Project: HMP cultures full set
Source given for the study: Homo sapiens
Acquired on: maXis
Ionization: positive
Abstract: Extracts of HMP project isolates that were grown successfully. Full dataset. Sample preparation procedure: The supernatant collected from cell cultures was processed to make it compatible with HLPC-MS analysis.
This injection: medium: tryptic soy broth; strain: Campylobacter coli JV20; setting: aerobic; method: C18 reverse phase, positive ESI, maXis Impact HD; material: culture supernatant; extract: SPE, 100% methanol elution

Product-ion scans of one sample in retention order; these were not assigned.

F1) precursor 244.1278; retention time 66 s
{84.0348, 21}
{84.0655, 15}
{86.0888, 39}
{110.0653, 25}
{126.0361, 9}
{129.0982, 15}
{130.0564, 10}
{130.1042, 15}
{130.1543, 11}
{147.0694, 39}
{187.1035, 10}
{197.0558, 12}
{197.1286, 20}
{198.1300, 50}
{199.1307, 9}
{214.0801, 10}
{226.1241, 100}
{244.1316, 71}

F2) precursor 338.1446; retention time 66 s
{84.0364, 87}
{102.0480, 100}
{116.0649, 19}
{130.0448, 68}
{148.0557, 81}
{157.0933, 19}
{167.0800, 10}
{181.0565, 20}
{185.0875, 23}
{199.0680, 43}
{217.0804, 28}
{227.0637, 27}
{235.0921, 15}
{245.0763, 80}
{298.1410, 25}
{314.1356, 9}
{316.1471, 9}
{326.1343, 9}

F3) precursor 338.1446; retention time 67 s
{84.0360, 100}
{88.0305, 12}
{102.0479, 89}
{130.0446, 92}
{139.0801, 12}
{148.0558, 92}
{157.0934, 29}
{167.0724, 13}
{180.0728, 12}
{181.0580, 31}
{185.0893, 12}
{199.0682, 38}
{217.0806, 33}
{227.0646, 26}
{235.0892, 12}
{245.0760, 100}
{298.1380, 16}
{326.1339, 20}

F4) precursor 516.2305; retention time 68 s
{84.0730, 7}
{86.0890, 11}
{110.0655, 6}
{127.0867, 4}
{130.0459, 7}
{155.0759, 18}
{187.1037, 7}
{201.1222, 5}
{205.0819, 5}
{244.1302, 5}
{302.1340, 100}
{303.1374, 11}
{316.1835, 4}
{513.3490, 4}
{514.2615, 18}

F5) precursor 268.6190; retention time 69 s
{84.0351, 48}
{86.0903, 26}
{107.0440, 15}
{109.0365, 15}
{110.0654, 39}
{120.0745, 41}
{136.0697, 100}
{138.0898, 17}
{146.0592, 18}
{147.0395, 18}
{156.0764, 19}
{163.0955, 16}
{165.1220, 13}
{167.0701, 13}
{181.0963, 14}
{211.1400, 15}
{212.1208, 17}
{223.0883, 33}

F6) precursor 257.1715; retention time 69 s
{86.0883, 100}
{117.0987, 8}
{127.0867, 12}
{130.0431, 15}
{143.1142, 42}
{147.1105, 9}
{156.0701, 22}
{156.9748, 8}
{167.0608, 8}
{171.0747, 13}
{171.1044, 12}
{193.0789, 7}
{202.0488, 7}
{207.1089, 9}
{219.1525, 9}
{244.1452, 8}
{248.1289, 9}
{251.1529, 18}

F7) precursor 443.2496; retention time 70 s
{86.0886, 12}
{147.0701, 6}
{183.1466, 5}
{185.1594, 8}
{213.1189, 7}
{213.1562, 4}
{230.1130, 12}
{231.0953, 100}
{232.0996, 9}
{244.1291, 9}
{329.1761, 5}
{343.1956, 5}

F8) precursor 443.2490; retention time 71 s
{86.0887, 23}
{185.1637, 6}
{213.1183, 4}
{213.1616, 6}
{230.1068, 5}
{231.0945, 100}
{232.0966, 8}
{244.1280, 10}
{329.1805, 5}

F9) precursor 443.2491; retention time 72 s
{84.0359, 4}
{86.0880, 18}
{120.0753, 6}
{185.1595, 5}
{197.1252, 6}
{199.1405, 5}
{201.1194, 5}
{213.0819, 4}
{213.1584, 7}
{215.1362, 4}
{219.1296, 6}
{229.1126, 4}
{230.1108, 13}
{231.0956, 100}
{232.0961, 12}
{244.1264, 10}
{247.1283, 11}
{343.1940, 8}

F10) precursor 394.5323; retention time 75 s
{84.0370, 50}
{86.0876, 23}
{102.0485, 62}
{110.0653, 77}
{120.0763, 25}
{129.0974, 17}
{130.0452, 48}
{148.0564, 100}
{178.1328, 26}
{217.0802, 14}
{219.1482, 22}
{223.1548, 34}
{229.1559, 13}
{235.0931, 15}
{244.1298, 14}
{247.1415, 13}
{376.1881, 47}
{376.6941, 20}

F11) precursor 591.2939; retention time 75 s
{84.0740, 8}
{110.0649, 33}
{129.0966, 9}
{148.0566, 6}
{157.0924, 7}
{173.1231, 10}
{178.1308, 20}
{185.0891, 6}
{201.1234, 7}
{223.1545, 32}
{224.1540, 7}
{240.1322, 11}
{244.1277, 10}
{251.1530, 15}
{332.1457, 32}
{333.1522, 7}
{424.7146, 7}
{591.2949, 100}

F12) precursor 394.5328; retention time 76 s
{84.0369, 64}
{84.0740, 18}
{102.0495, 46}
{110.0656, 88}
{120.0767, 19}
{129.0967, 24}
{130.0451, 60}
{148.0563, 100}
{178.1311, 29}
{219.1492, 21}
{223.1551, 40}
{235.0903, 22}
{251.1488, 30}
{295.1262, 17}
{330.1824, 16}
{367.1885, 16}
{376.1915, 73}
{376.6929, 38}

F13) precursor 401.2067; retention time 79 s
{86.0889, 41}
{116.0657, 30}
{157.1318, 34}
{159.0744, 19}
{185.1260, 49}
{187.0686, 31}
{187.1052, 100}
{187.1402, 20}
{188.1094, 16}
{201.1173, 8}
{215.1363, 15}
{219.1319, 55}
{220.1313, 6}
{241.1167, 14}
{258.1441, 11}
{284.1932, 15}
{286.1411, 29}
{401.2117, 8}

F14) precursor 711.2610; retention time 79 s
{139.0828, 31}
{167.0772, 62}
{197.0877, 17}
{199.1061, 25}
{227.0986, 23}
{229.1160, 22}
{296.1234, 45}
{321.1541, 33}
{344.1833, 57}
{368.0851, 14}
{413.2027, 29}
{414.2089, 12}
{591.2952, 11}
{595.2710, 47}
{613.2867, 74}
{614.2844, 18}
{693.2469, 14}
{711.2622, 100}

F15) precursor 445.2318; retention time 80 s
{86.0891, 16}
{102.0481, 5}
{130.0454, 10}
{147.0723, 8}
{166.0495, 4}
{173.1260, 18}
{199.1061, 6}
{201.1218, 6}
{227.1026, 4}
{244.1282, 30}
{245.1122, 100}
{246.1150, 9}
{263.1048, 33}

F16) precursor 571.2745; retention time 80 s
{86.0888, 6}
{110.0657, 10}
{143.0391, 14}
{185.0532, 21}
{187.1046, 100}
{188.1105, 12}
{227.1125, 6}
{240.0966, 6}
{268.0936, 15}
{286.1007, 10}
{339.1671, 11}
{357.1762, 10}
{359.1587, 11}
{367.1616, 23}
{385.1729, 13}
{386.1725, 6}
{568.2729, 29}
{569.2765, 6}

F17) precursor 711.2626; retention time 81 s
{139.0825, 34}
{167.0791, 75}
{199.1057, 24}
{224.1008, 14}
{227.1020, 26}
{229.1163, 18}
{296.1265, 56}
{321.1566, 44}
{344.1825, 51}
{413.2033, 50}
{511.1820, 16}
{576.1703, 14}
{595.2741, 54}
{596.2786, 16}
{613.2851, 78}
{614.2921, 27}
{693.2584, 16}
{711.2629, 100}

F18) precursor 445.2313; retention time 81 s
{86.0889, 11}
{102.0501, 5}
{130.0427, 5}
{147.0741, 5}
{173.1275, 12}
{201.1243, 5}
{244.1304, 14}
{245.1126, 100}
{246.1156, 8}
{263.1055, 23}

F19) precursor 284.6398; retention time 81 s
{84.0368, 42}
{84.0744, 29}
{86.0885, 57}
{98.0542, 34}
{110.0656, 100}
{111.0694, 16}
{116.0638, 21}
{126.0489, 53}
{129.0975, 19}
{137.0669, 14}
{144.0615, 19}
{193.0572, 18}
{194.1102, 18}
{208.1048, 15}
{209.0980, 12}
{226.1132, 20}
{227.1147, 44}
{253.1324, 17}

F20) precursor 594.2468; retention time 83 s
{110.0642, 25}
{138.0504, 100}
{155.0791, 16}
{178.1320, 15}
{202.0514, 19}
{219.0786, 61}
{223.1534, 17}
{332.1456, 42}
{348.1228, 35}
{358.1641, 17}
{376.1737, 38}
{463.1495, 50}
{530.2476, 15}
{576.2370, 14}
{591.2957, 86}
{591.7974, 58}
{592.2947, 22}
{594.2480, 59}

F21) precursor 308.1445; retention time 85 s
{84.0360, 27}
{84.0735, 72}
{102.0476, 19}
{104.0464, 46}
{129.0982, 96}
{150.0535, 42}
{177.1008, 17}
{195.1137, 18}
{205.0966, 18}
{209.0879, 20}
{211.1160, 25}
{222.1230, 38}
{227.0979, 18}
{240.1334, 65}
{247.1103, 16}
{275.1340, 57}
{284.1411, 100}
{286.1409, 14}

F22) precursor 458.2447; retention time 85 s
{84.0728, 15}
{86.0897, 45}
{129.0970, 15}
{131.1128, 9}
{203.1004, 100}
{204.1055, 9}
{214.1519, 5}
{217.1188, 6}
{240.1297, 7}
{242.1493, 7}
{244.1298, 9}
{245.1136, 9}
{327.1197, 5}
{343.1975, 7}
{356.1867, 10}
{356.6899, 5}
{391.7241, 10}
{458.2431, 5}

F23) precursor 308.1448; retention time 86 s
{84.0379, 33}
{84.0724, 52}
{102.0480, 16}
{104.0466, 57}
{116.0644, 19}
{129.0969, 100}
{133.0271, 20}
{150.0519, 30}
{171.0934, 11}
{181.0940, 18}
{195.1105, 15}
{205.0933, 13}
{209.0917, 21}
{222.1214, 32}
{227.1066, 11}
{240.1339, 37}
{275.1354, 24}
{284.1428, 67}

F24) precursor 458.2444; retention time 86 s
{84.0371, 5}
{84.0733, 21}
{86.0891, 53}
{116.0660, 5}
{129.0980, 18}
{131.1118, 6}
{169.0900, 4}
{203.1002, 100}
{217.1174, 22}
{239.1497, 7}
{242.1494, 9}
{244.1266, 15}
{245.1158, 5}
{341.2554, 4}
{343.1983, 9}
{356.1885, 7}
{391.7240, 8}
{458.2449, 6}

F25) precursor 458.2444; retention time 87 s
{84.0729, 22}
{86.0888, 66}
{102.0513, 8}
{116.0651, 9}
{129.0977, 18}
{203.1016, 100}
{204.1055, 11}
{215.1389, 12}
{217.1167, 69}
{218.1222, 8}
{240.1302, 10}
{242.1469, 8}
{244.1269, 38}
{341.2562, 12}
{343.2012, 9}
{356.1886, 8}
{456.3170, 12}
{458.2447, 8}

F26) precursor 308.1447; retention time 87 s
{84.0363, 35}
{84.0732, 43}
{104.0458, 36}
{116.0651, 17}
{129.0978, 100}
{130.0446, 12}
{133.0287, 14}
{139.0836, 19}
{150.0546, 32}
{195.1115, 14}
{205.0944, 22}
{209.0930, 24}
{211.1143, 22}
{222.1228, 24}
{240.1356, 48}
{247.1086, 12}
{275.1367, 41}
{284.1411, 85}

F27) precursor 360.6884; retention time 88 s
{84.0356, 15}
{84.0731, 24}
{86.0885, 14}
{88.0329, 7}
{95.0564, 8}
{110.0648, 71}
{116.0645, 84}
{117.0667, 7}
{129.0976, 50}
{156.0703, 7}
{176.1159, 13}
{181.0583, 6}
{226.1218, 13}
{253.1278, 15}
{269.1644, 7}
{289.1601, 32}
{303.1566, 8}
{360.6874, 100}

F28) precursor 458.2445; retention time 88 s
{84.0730, 32}
{86.0890, 79}
{116.0698, 8}
{120.0760, 11}
{129.0975, 33}
{131.1097, 8}
{169.0941, 9}
{183.1461, 8}
{203.1011, 88}
{204.1013, 9}
{217.1159, 100}
{218.1194, 9}
{229.1528, 11}
{244.1281, 62}
{245.1151, 15}
{341.2574, 19}
{356.1849, 10}
{456.3188, 19}

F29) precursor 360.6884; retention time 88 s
{84.0368, 26}
{84.0727, 24}
{86.0893, 21}
{88.0322, 14}
{110.0649, 82}
{116.0639, 84}
{129.0966, 33}
{156.0727, 21}
{176.1165, 10}
{209.0908, 8}
{234.1221, 8}
{251.1468, 13}
{280.1525, 7}
{289.1597, 44}
{303.1592, 11}
{337.1484, 7}
{355.1630, 10}
{360.6886, 100}

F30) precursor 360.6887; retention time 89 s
{84.0367, 10}
{84.0727, 14}
{86.0883, 19}
{110.0656, 53}
{116.0653, 100}
{129.0975, 28}
{156.0726, 7}
{176.1164, 6}
{226.1215, 6}
{239.1480, 7}
{251.1480, 7}
{253.1308, 9}
{289.1583, 39}
{303.1547, 10}
{305.1743, 6}
{312.1640, 5}
{351.6829, 6}
{360.6876, 85}

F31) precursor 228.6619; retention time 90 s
{84.0372, 10}
{84.0735, 96}
{86.0879, 75}
{101.0989, 16}
{116.0636, 100}
{117.0670, 10}
{129.0976, 73}
{130.1006, 18}
{138.1226, 12}
{139.0813, 10}
{147.1078, 15}
{157.1292, 22}
{181.0986, 21}
{183.1496, 27}
{195.0559, 9}
{197.1652, 12}
{209.0918, 15}
{227.1040, 14}

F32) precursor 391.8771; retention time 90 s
{84.0368, 18}
{84.0733, 100}
{86.0893, 65}
{102.0487, 26}
{120.0724, 21}
{129.0979, 37}
{130.0476, 22}
{148.0596, 10}
{157.0946, 12}
{197.1255, 23}
{199.1050, 16}
{217.1164, 50}
{219.1306, 12}
{231.0986, 10}
{244.1299, 52}
{245.1284, 10}
{380.1990, 17}
{385.8714, 11}

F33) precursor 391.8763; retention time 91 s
{84.0375, 32}
{84.0729, 81}
{86.0888, 100}
{102.0485, 36}
{120.0737, 26}
{129.0977, 65}
{130.0461, 17}
{130.1043, 14}
{132.0719, 15}
{171.1097, 20}
{197.1265, 42}
{199.1072, 33}
{215.1365, 14}
{217.1167, 89}
{226.0848, 15}
{244.1269, 95}
{245.1302, 24}
{385.8700, 37}

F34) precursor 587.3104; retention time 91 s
{84.0739, 20}
{86.0892, 11}
{110.0658, 8}
{116.0672, 5}
{129.0974, 10}
{217.1157, 79}
{218.1204, 5}
{226.1178, 6}
{332.1454, 6}
{360.6877, 5}
{361.1999, 4}
{458.2458, 10}
{465.2557, 5}
{470.7405, 5}
{479.2654, 8}
{527.7805, 6}
{528.2819, 4}
{587.3101, 100}

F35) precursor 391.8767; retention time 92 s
{84.0735, 100}
{86.0887, 86}
{101.1001, 18}
{102.0469, 12}
{120.0765, 23}
{129.0979, 59}
{130.0455, 11}
{197.1248, 47}
{199.1043, 17}
{208.1043, 12}
{217.1181, 84}
{227.1033, 11}
{243.1342, 12}
{244.1259, 54}
{245.1303, 12}
{335.0930, 11}
{373.2029, 16}
{380.1924, 23}

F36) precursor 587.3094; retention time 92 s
{84.0744, 26}
{86.0889, 14}
{129.0985, 13}
{187.1058, 7}
{203.0983, 8}
{217.1172, 80}
{218.1215, 7}
{226.0795, 6}
{227.0638, 5}
{330.2031, 6}
{393.1881, 5}
{458.2465, 7}
{465.7611, 5}
{479.2559, 9}
{479.7587, 5}
{527.7780, 10}
{578.7974, 12}
{587.3099, 100}

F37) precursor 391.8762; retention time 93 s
{84.0379, 16}
{84.0730, 93}
{86.0889, 100}
{102.0485, 16}
{110.0644, 17}
{116.0644, 20}
{120.0622, 20}
{129.0969, 63}
{130.0461, 28}
{147.0723, 27}
{197.1271, 97}
{199.1019, 26}
{217.1179, 100}
{226.1182, 19}
{244.1257, 68}
{245.1242, 22}
{380.2017, 14}
{385.8750, 18}

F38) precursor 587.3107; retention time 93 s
{84.0734, 18}
{86.0901, 6}
{110.0670, 6}
{129.0971, 23}
{184.0654, 5}
{187.1042, 6}
{191.1031, 5}
{203.1010, 6}
{217.1177, 63}
{218.1213, 10}
{332.1457, 6}
{449.2194, 6}
{470.2371, 5}
{479.2563, 6}
{527.7809, 7}
{578.3048, 8}
{578.7945, 7}
{587.3099, 100}

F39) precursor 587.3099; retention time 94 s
{84.0732, 21}
{86.0906, 10}
{102.0475, 6}
{116.0664, 8}
{129.0976, 23}
{130.0984, 5}
{187.1084, 12}
{217.1151, 81}
{218.1226, 7}
{243.1432, 6}
{244.1264, 7}
{309.1526, 5}
{422.7118, 6}
{479.2555, 12}
{482.2167, 7}
{578.8095, 5}
{585.3595, 9}
{587.3093, 100}

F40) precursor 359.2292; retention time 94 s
{84.0383, 23}
{84.0739, 36}
{86.0894, 100}
{110.0654, 99}
{116.0647, 97}
{129.0967, 74}
{157.0933, 34}
{171.1085, 62}
{187.1054, 20}
{189.1221, 62}
{197.1253, 21}
{199.1060, 22}
{227.1042, 32}
{229.1469, 17}
{246.1479, 14}
{270.1778, 38}
{289.1596, 59}
{303.1582, 17}

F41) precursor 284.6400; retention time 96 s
{84.0366, 34}
{86.0896, 22}
{98.0530, 21}
{110.0657, 100}
{116.0645, 26}
{126.0507, 60}
{137.0647, 22}
{144.0601, 18}
{165.0637, 15}
{166.0626, 20}
{176.1212, 14}
{193.0587, 29}
{194.1097, 23}
{209.1020, 21}
{223.1539, 11}
{227.1113, 29}
{234.1271, 26}
{253.1384, 14}

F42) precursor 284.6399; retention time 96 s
{84.0375, 17}
{86.0891, 51}
{90.0475, 14}
{98.0525, 18}
{101.0671, 10}
{110.0658, 100}
{116.0662, 33}
{126.0499, 74}
{137.0680, 26}
{143.1116, 23}
{144.0613, 38}
{165.0639, 13}
{166.0567, 13}
{220.1131, 13}
{227.1111, 35}
{234.1212, 10}
{244.1185, 10}
{253.1302, 28}

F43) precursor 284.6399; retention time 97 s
{83.0503, 13}
{84.0357, 18}
{86.0893, 69}
{98.0525, 31}
{110.0654, 100}
{116.0630, 50}
{126.0517, 39}
{137.0667, 26}
{143.1130, 23}
{144.0641, 52}
{156.0754, 18}
{165.0549, 16}
{176.1169, 19}
{183.1051, 14}
{206.1026, 13}
{220.1170, 17}
{227.1131, 26}
{271.0945, 13}

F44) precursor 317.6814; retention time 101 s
{84.0378, 27}
{84.0735, 38}
{86.0884, 20}
{102.0480, 33}
{116.0657, 30}
{119.0424, 20}
{129.0970, 98}
{130.0436, 51}
{136.0705, 100}
{142.0818, 44}
{147.0731, 32}
{148.0558, 74}
{171.1469, 26}
{173.1256, 56}
{227.0993, 18}
{244.1273, 51}
{244.1642, 43}
{286.1653, 47}

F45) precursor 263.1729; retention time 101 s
{84.0355, 12}
{86.0896, 79}
{87.0928, 17}
{107.0492, 9}
{110.0660, 19}
{116.0638, 43}
{117.0681, 9}
{120.0741, 53}
{147.1096, 41}
{157.1274, 64}
{165.0903, 10}
{171.1120, 17}
{185.1272, 19}
{211.1419, 14}
{244.1637, 100}
{245.1684, 13}
{251.0809, 10}
{253.1246, 9}

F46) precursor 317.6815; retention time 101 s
{84.0369, 17}
{84.0734, 15}
{116.0649, 14}
{119.0437, 15}
{129.0967, 51}
{130.0452, 31}
{136.0708, 100}
{137.0747, 12}
{142.0820, 24}
{147.0390, 12}
{147.0730, 13}
{148.0563, 26}
{173.1257, 17}
{227.1047, 17}
{244.1274, 53}
{244.1626, 13}
{286.1651, 29}
{292.1653, 17}

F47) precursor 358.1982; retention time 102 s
{84.0369, 40}
{84.0732, 69}
{86.0883, 73}
{110.0650, 97}
{116.0646, 100}
{129.0970, 80}
{171.1079, 21}
{189.1199, 18}
{193.0536, 18}
{199.1055, 38}
{226.1150, 20}
{227.1019, 66}
{235.1159, 15}
{243.1357, 28}
{245.1225, 15}
{289.1565, 28}
{339.1185, 22}
{358.1994, 82}

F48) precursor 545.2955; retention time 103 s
{86.0900, 25}
{115.0814, 7}
{129.0954, 9}
{130.0458, 15}
{147.0743, 13}
{201.1195, 7}
{217.1193, 6}
{226.1174, 14}
{229.1542, 5}
{231.0975, 6}
{244.1268, 100}
{245.1301, 10}
{298.1706, 5}
{345.1742, 50}
{346.1813, 6}
{357.2099, 9}
{543.2787, 8}
{545.2926, 9}

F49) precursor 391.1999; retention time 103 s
{84.0350, 38}
{84.0723, 38}
{86.0882, 39}
{120.0770, 41}
{129.0959, 41}
{130.0466, 50}
{147.0773, 33}
{171.1095, 25}
{173.1246, 27}
{175.1059, 32}
{244.1273, 100}
{245.1278, 25}
{276.1617, 23}
{296.1863, 22}
{317.6801, 44}
{318.1793, 39}
{345.1832, 27}
{391.1985, 71}

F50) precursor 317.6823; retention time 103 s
{84.0367, 15}
{84.0737, 18}
{91.0471, 8}
{102.0489, 11}
{119.0434, 12}
{129.0974, 50}
{130.0465, 17}
{136.0712, 100}
{137.0742, 7}
{147.0396, 10}
{147.0730, 18}
{173.1247, 9}
{227.1017, 23}
{244.1285, 59}
{256.1641, 10}
{286.1663, 13}
{292.1652, 21}
{309.1682, 7}

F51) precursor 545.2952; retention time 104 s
{84.0375, 4}
{86.0884, 4}
{130.0449, 12}
{133.0509, 4}
{147.0720, 15}
{226.1219, 7}
{244.1278, 100}
{245.1296, 13}
{345.1779, 30}
{346.1855, 5}
{357.2139, 5}
{542.2742, 5}
{545.2958, 6}

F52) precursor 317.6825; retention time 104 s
{84.0369, 15}
{84.0737, 17}
{91.0475, 9}
{102.0484, 13}
{119.0434, 8}
{129.0974, 48}
{130.0449, 19}
{136.0713, 100}
{137.0737, 7}
{147.0394, 8}
{147.0726, 19}
{148.0562, 10}
{227.1027, 26}
{244.1286, 66}
{256.1636, 11}
{286.1656, 14}
{292.1647, 19}
{295.1735, 7}

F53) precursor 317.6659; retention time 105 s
{84.0327, 16}
{84.0689, 19}
{102.0436, 10}
{119.0376, 9}
{129.0905, 50}
{130.0386, 21}
{136.0642, 100}
{137.0684, 9}
{142.0761, 8}
{147.0651, 20}
{148.0494, 17}
{173.1173, 8}
{227.0898, 27}
{244.1162, 67}
{245.1186, 11}
{256.1516, 9}
{286.1531, 19}
{292.1496, 23}

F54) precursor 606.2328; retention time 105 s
{84.0327, 28}
{102.0440, 35}
{140.0582, 47}
{168.0534, 16}
{185.0794, 16}
{199.0627, 16}
{203.0897, 90}
{217.0703, 42}
{231.0847, 79}
{243.1207, 27}
{245.0631, 79}
{346.1053, 74}
{376.1534, 71}
{447.1509, 17}
{475.1456, 100}
{476.1443, 21}
{588.2218, 29}
{606.2330, 97}

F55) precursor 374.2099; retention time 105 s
{84.0348, 6}
{86.0846, 89}
{87.0869, 8}
{102.0448, 6}
{128.0960, 7}
{130.0421, 6}
{148.0480, 15}
{199.1682, 100}
{200.1697, 14}
{227.1617, 62}
{228.1644, 7}
{257.1387, 5}
{261.1310, 43}

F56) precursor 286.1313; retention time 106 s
{84.0604, 5}
{86.0760, 33}
{110.0484, 9}
{116.0460, 100}
{117.0483, 9}
{120.0573, 6}
{129.0788, 5}
{141.0808, 5}
{143.0909, 57}
{171.0817, 16}

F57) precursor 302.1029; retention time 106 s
{84.0246, 25}
{85.0269, 6}
{86.0752, 100}
{102.0333, 11}
{116.0462, 36}
{117.0457, 10}
{132.0559, 6}
{132.0763, 9}
{140.0415, 9}
{157.1066, 54}
{185.0973, 10}
{188.0356, 14}
{192.0542, 12}
{203.0656, 23}
{205.0623, 21}
{231.0615, 25}
{235.0095, 6}
{302.1024, 78}

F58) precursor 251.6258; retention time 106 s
{84.0263, 10}
{84.0609, 48}
{85.0527, 7}
{86.0755, 100}
{87.0836, 8}
{101.0841, 6}
{103.0931, 8}
{129.0777, 65}
{130.0212, 9}
{130.0753, 9}
{138.0651, 7}
{139.9705, 6}
{141.0113, 6}
{190.1021, 7}
{197.1193, 10}
{214.1320, 6}
{238.0203, 7}
{250.1102, 8}

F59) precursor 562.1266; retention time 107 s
{86.0671, 81}
{142.0831, 16}
{173.0808, 68}
{187.0556, 17}
{187.0930, 29}
{197.0757, 48}
{201.0703, 23}
{215.0449, 56}
{215.0811, 59}
{216.0828, 14}
{249.0070, 40}
{296.1197, 80}
{297.1215, 14}
{314.1257, 16}
{348.0508, 76}
{429.1251, 33}
{449.0721, 25}
{562.1266, 100}

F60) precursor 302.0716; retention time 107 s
{84.0154, 14}
{86.0665, 100}
{87.0697, 5}
{116.0347, 29}
{132.0621, 20}
{136.0007, 6}
{157.0878, 52}
{185.0384, 7}
{185.0754, 23}
{186.0774, 7}
{188.0171, 5}
{203.0461, 22}
{205.0467, 9}
{206.0479, 6}
{227.0026, 9}
{231.0361, 16}
{245.0087, 11}
{302.0729, 38}

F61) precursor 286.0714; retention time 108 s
{84.0442, 5}
{86.0574, 33}
{110.9288, 6}
{115.0281, 7}
{116.0228, 100}
{129.0525, 6}
{143.0614, 46}
{144.0686, 9}
{146.9347, 5}
{155.0080, 26}
{161.0025, 4}
{170.0047, 11}
{171.0462, 15}
{206.9752, 10}
{218.0213, 9}

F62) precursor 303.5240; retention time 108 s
{84.0074, 21}
{86.0581, 100}
{87.0640, 6}
{102.0115, 21}
{132.0484, 13}
{140.0132, 7}
{157.0731, 66}
{158.0752, 12}
{168.0065, 7}
{185.0218, 14}
{185.0621, 15}
{186.0612, 5}
{188.0000, 13}
{192.0066, 7}
{203.0256, 21}
{205.0210, 6}
{231.0128, 26}
{244.9855, 16}

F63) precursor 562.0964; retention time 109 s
{86.0618, 37}
{173.0706, 33}
{187.0837, 31}
{197.0637, 42}
{201.0576, 9}
{215.0344, 33}
{215.0698, 61}
{248.9920, 36}
{296.1026, 100}
{297.1074, 13}
{314.1088, 16}
{316.0469, 9}
{348.0314, 95}
{349.0339, 13}
{429.1014, 40}
{449.0495, 34}
{544.0959, 10}
{562.0968, 96}

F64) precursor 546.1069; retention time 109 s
{86.0625, 72}
{102.0163, 9}
{141.0159, 10}
{148.0104, 7}
{159.0237, 22}
{185.1028, 5}
{187.0109, 34}
{213.0920, 11}
{244.0521, 23}
{247.0511, 50}
{248.0512, 10}
{272.0755, 11}
{300.0608, 100}
{301.0614, 11}
{345.0692, 6}
{360.0951, 12}
{371.1118, 12}
{399.0998, 41}

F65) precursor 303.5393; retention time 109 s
{84.0104, 22}
{86.0622, 100}
{102.0164, 12}
{118.0462, 8}
{132.0538, 8}
{140.0235, 12}
{146.0092, 7}
{157.0809, 73}
{168.0118, 8}
{184.9983, 11}
{185.0680, 23}
{186.0718, 6}
{203.0372, 16}
{205.0320, 6}
{206.9903, 7}
{213.0206, 7}
{231.0228, 26}
{245.0020, 9}

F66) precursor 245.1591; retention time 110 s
{86.0796, 100}
{87.0827, 5}
{132.0824, 11}
{198.1080, 7}
{199.1593, 6}
{226.0999, 6}
{245.1560, 13}

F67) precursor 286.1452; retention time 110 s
{84.0284, 11}
{86.0800, 39}
{87.0829, 6}
{110.0550, 4}
{112.0638, 4}
{113.0173, 4}
{116.0529, 100}
{120.0595, 5}
{129.0798, 6}
{143.1000, 41}
{144.1008, 6}
{155.0495, 14}
{167.0735, 4}
{170.0519, 11}
{171.0926, 12}
{189.0259, 5}
{207.0303, 5}

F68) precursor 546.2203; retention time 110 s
{86.0794, 64}
{102.0374, 12}
{141.0440, 9}
{148.0420, 9}
{159.0551, 24}
{187.0480, 21}
{213.1375, 16}
{244.1008, 11}
{247.1015, 62}
{272.1294, 14}
{300.1231, 100}
{301.1255, 19}
{360.1721, 8}
{371.1906, 19}
{399.1808, 41}
{400.1855, 7}
{528.2100, 7}
{546.2197, 10}

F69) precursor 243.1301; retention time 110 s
{84.0352, 20}
{86.0881, 93}
{87.0907, 5}
{129.0578, 16}
{197.1236, 100}
{198.1249, 8}
{199.1783, 4}
{225.1204, 68}
{243.1322, 13}

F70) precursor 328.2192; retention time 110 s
{86.0884, 60}
{87.0921, 4}
{116.0632, 100}
{117.0683, 6}
{185.1593, 90}
{186.1612, 10}
{213.1546, 34}
{214.1588, 6}

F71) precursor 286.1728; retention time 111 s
{86.0881, 29}
{110.0650, 6}
{116.0637, 100}
{129.0954, 7}
{143.1126, 35}
{155.0618, 11}
{171.1089, 7}
{183.1060, 4}
{183.1449, 5}
{253.1274, 4}

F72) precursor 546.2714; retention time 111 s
{86.0879, 80}
{141.0595, 14}
{148.0556, 10}
{159.0703, 26}
{185.1591, 10}
{187.0666, 32}
{213.1558, 18}
{244.1251, 9}
{247.1245, 71}
{248.1290, 8}
{300.1512, 100}
{301.1490, 11}
{360.2056, 11}
{371.2268, 11}
{373.1638, 11}
{399.2205, 45}
{413.1468, 11}
{546.2729, 8}

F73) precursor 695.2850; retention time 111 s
{104.0461, 19}
{171.0686, 11}
{188.0697, 9}
{203.1020, 8}
{229.1151, 11}
{233.0917, 26}
{261.0864, 30}
{300.1178, 9}
{348.1719, 10}
{431.1541, 12}
{435.2058, 19}
{449.1666, 15}
{560.1929, 8}
{578.2036, 19}
{579.2137, 9}
{659.2592, 8}
{677.2803, 10}
{695.2866, 100}

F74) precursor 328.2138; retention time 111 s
{86.0864, 45}
{116.0619, 100}
{117.0639, 6}
{185.1570, 94}
{186.1598, 12}
{213.1520, 65}
{214.1553, 9}
{229.1462, 7}
